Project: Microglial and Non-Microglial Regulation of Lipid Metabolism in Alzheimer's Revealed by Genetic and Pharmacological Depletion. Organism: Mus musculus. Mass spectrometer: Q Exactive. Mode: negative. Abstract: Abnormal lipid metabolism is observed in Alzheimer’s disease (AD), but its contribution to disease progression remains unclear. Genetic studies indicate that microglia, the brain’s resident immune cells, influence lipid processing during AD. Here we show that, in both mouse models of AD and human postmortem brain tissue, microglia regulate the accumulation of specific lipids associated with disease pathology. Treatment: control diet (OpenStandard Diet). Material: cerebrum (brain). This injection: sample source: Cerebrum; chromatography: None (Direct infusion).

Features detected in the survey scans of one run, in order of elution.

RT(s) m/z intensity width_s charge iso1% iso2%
108 794.545 5.8e4 6 - - -
108 567.434 4.8e4 12 1 36 -
108 970.936 2.7e4 16 - - -
108 728.376 2.6e4 9 - - -
108 600.510 2.5e4 7 - - -
108 768.528 2.1e4 14 - - -
109 711.435 2.2e4 13 - - -
109 623.295 2.0e4 17 - - -
109 834.485 2.0e4 8 - - -
109 957.921 1.9e4 4 - - -
109 558.312 1.7e4 6 - - -
109 722.450 1.7e4 7 - - -
109 989.087 1.6e4 2 - - -
109 566.952 1.4e4 3 - - -
109 627.450 1.3e4 3 - - -
109 819.487 1.4e4 4 - - -
110 776.558 5.1e4 7 - - -
110 642.494 5.0e4 4 - - -
110 747.477 5.0e4 5 - - -
110 876.428 4.8e4 5 - - -
110 812.540 4.4e4 7 - - -
110 723.978 4.4e4 4 - - -
110 713.993 3.4e4 6 - - -
110 691.943 3.2e4 6 - - -
110 658.948 3.1e4 8 - - -
110 641.946 3.0e4 8 - - -
110 824.660 3.0e4 5 - - -
110 850.548 2.9e4 25 - - -
110 734.970 2.9e4 6 - - -
110 800.930 2.7e4 18 - - -
110 983.811 2.3e4 9 - - -
110 678.462 2.3e4 7 - - -
110 613.538 2.3e4 6 - - -
110 937.805 2.2e4 5 - - -
110 659.548 2.1e4 16 - - -
110 576.447 2.1e4 4 - - -
110 564.341 2.0e4 4 - - -
110 569.308 2.0e4 8 - - -
110 617.355 2.0e4 22 - - -
110 660.952 1.8e4 5 - - -
110 564.278 1.8e4 10 - - -
110 818.839 1.8e4 6 - - -
110 824.935 1.8e4 5 - - -
110 856.506 1.8e4 3 - - -
110 745.556 1.6e4 8 - - -
111 709.368 5.7e4 6 - - -
111 972.831 5.6e4 7 - - -
111 934.940 3.6e4 4 - - -
111 567.272 3.4e4 7 - - -
111 767.935 2.7e4 5 - - -
111 664.346 2.6e4 7 - - -
111 712.483 2.1e4 6 - - -
111 721.479 1.9e4 6 - - -
111 560.270 1.9e4 5 - - -
111 739.380 2.4e4 11 - - -
113 684.942 1.9e4 6 - - -
114 812.442 3.2e4 7 - - -
114 565.281 1.5e4 4 - - -
115 634.335 1.6e4 5 - - -
116 975.781 2.8e4 8 - - -
117 760.440 2.9e4 7 - - -
117 578.307 2.8e4 4 - - -
117 914.530 2.6e4 4 - - -
117 662.338 2.5e4 5 - - -
117 597.544 2.4e4 6 - - -
117 657.484 2.1e4 6 - - -
117 658.948 2.1e4 3 - - -
117 796.511 1.8e4 5 - - -
117 831.414 1.7e4 4 - - -
117 651.405 1.6e4 5 - - -
117 729.455 4.1e4 4 - - -
117 901.527 2.8e4 13 - - -
117 759.433 2.1e4 6 - - -
117 585.507 2.0e4 17 - - -
117 724.944 1.8e4 10 - - -
118 782.432 5.9e4 5 - - -
118 812.443 5.4e4 5 1 41 -
118 642.494 4.6e4 7 - - -
118 607.471 4.2e4 7 1 38 -
118 960.932 4.1e4 18 - - -
118 655.308 4.0e4 4 - - -
118 826.431 4.0e4 6 - - -
118 772.986 4.0e4 4 - - -
118 763.000 3.8e4 6 - - -
118 563.301 3.6e4 3 - - -
118 634.946 3.3e4 4 - - -
118 604.313 3.0e4 3 - - -
118 605.455 2.9e4 4 - - -
118 800.930 2.9e4 5 - - -
118 615.466 2.9e4 6 - - -
118 827.941 2.8e4 4 - - -
118 741.938 2.8e4 6 - - -
118 974.917 2.6e4 5 - - -
118 937.806 2.5e4 3 - - -
118 755.576 2.5e4 12 - - -
118 888.847 2.4e4 5 - - -
118 623.571 2.4e4 5 - - -
118 852.573 2.4e4 6 - - -
118 900.923 2.3e4 2 - - -
118 685.319 2.2e4 5 - - -
118 572.330 2.2e4 6 - - -
118 833.928 2.1e4 5 - - -
118 943.425 2.1e4 7 - - -
118 637.445 2.1e4 6 - - -
118 734.416 2.0e4 8 - - -
118 747.495 1.9e4 4 - - -
118 580.529 1.9e4 6 - - -
118 631.345 1.9e4 5 - - -
118 711.435 1.9e4 6 - - -
118 663.344 1.9e4 3 - - -
118 710.970 1.8e4 4 - - -
118 968.845 2.4e4 5 - - -
119 588.322 2.4e4 6 - - -
119 618.329 1.4e4 3 - - -
120 772.484 3.8e4 5 - - -
120 740.008 2.0e4 12 - - -
120 838.539 1.8e4 7 - - -
120 795.372 1.5e4 6 - - -
122 806.545 3.8e4 16 - - -
122 575.465 2.9e4 3 - - -
122 931.538 2.2e4 16 - - -
125 794.544 5.8e4 4 - - -
125 744.552 5.4e4 4 - - -
125 769.500 5.2e4 7 - - -
125 710.430 5.0e4 8 - - -
125 765.524 4.9e4 9 - - -
125 991.914 4.6e4 8 - - -
125 750.480 4.6e4 7 - - -
125 833.552 4.5e4 10 - - -
125 995.124 4.3e4 7 - - -
125 876.621 4.2e4 9 - - -
125 743.540 4.0e4 4 - - -
125 854.495 3.9e4 4 - - -
125 926.424 3.9e4 9 - - -
125 815.561 3.7e4 7 - - -
125 813.546 3.7e4 10 - - -
125 863.608 3.6e4 4 - - -
125 710.467 3.6e4 7 1 72 -
125 623.570 3.5e4 10 - - -
125 893.428 3.4e4 5 - - -
125 620.919 3.4e4 18 - - -
125 830.532 3.3e4 10 - - -
125 809.571 3.3e4 10 - - -
125 876.585 3.3e4 6 - - -
125 678.463 3.2e4 14 - - -
125 599.362 3.1e4 7 - - -
125 717.524 3.0e4 8 - - -
125 796.511 3.0e4 3 - - -
125 587.550 3.0e4 5 - - -
125 841.499 2.9e4 13 - - -
125 807.499 2.9e4 10 - - -
125 734.468 2.9e4 8 2 110 -
125 795.571 2.8e4 5 - - -
125 719.398 2.7e4 3 - - -
125 859.427 2.7e4 3 - - -
125 815.419 2.6e4 7 - - -
125 734.417 2.5e4 6 - - -
125 576.447 2.4e4 4 - - -
125 908.844 2.3e4 12 - - -
125 568.438 2.2e4 4 - - -
125 675.398 2.2e4 4 - - -
125 787.566 2.2e4 4 - - -
125 554.282 2.1e4 15 - - -
125 917.852 1.9e4 4 - - -
125 785.490 1.9e4 3 - - -
126 979.130 6.0e4 4 - - -
126 760.985 5.8e4 4 - - -
126 748.985 5.7e4 11 - - -
126 882.847 5.5e4 7 - - -
126 689.394 5.5e4 10 - - -
126 826.676 4.1e4 6 - - -
126 751.503 4.0e4 10 - - -
126 562.518 3.9e4 5 - - -
126 729.561 3.6e4 13 - - -
126 824.660 3.6e4 5 - - -
126 593.407 3.4e4 10 - - -
126 957.128 3.3e4 4 - - -
126 782.495 3.3e4 7 - - -
126 569.308 3.1e4 11 - - -
126 889.482 2.9e4 17 - - -
126 785.550 2.9e4 7 - - -
126 789.526 2.8e4 7 - - -
126 589.460 2.8e4 7 - - -
126 610.539 2.8e4 5 - - -
126 850.927 2.6e4 9 - - -
126 664.426 2.6e4 8 - - -
126 685.319 2.5e4 12 - - -
126 703.192 2.4e4 9 - - -
126 557.334 2.3e4 8 - - -
126 658.938 2.1e4 13 - - -
126 796.986 1.9e4 4 - - -
126 812.540 5.8e4 4 - - -
126 723.476 5.3e4 6 - - -
126 567.272 5.2e4 7 - - -
126 708.934 4.8e4 5 - - -
126 727.001 4.7e4 4 - - -
126 773.993 4.3e4 7 - - -
126 572.429 4.0e4 9 - - -
126 599.319 3.4e4 7 - - -
126 829.461 3.4e4 5 - - -
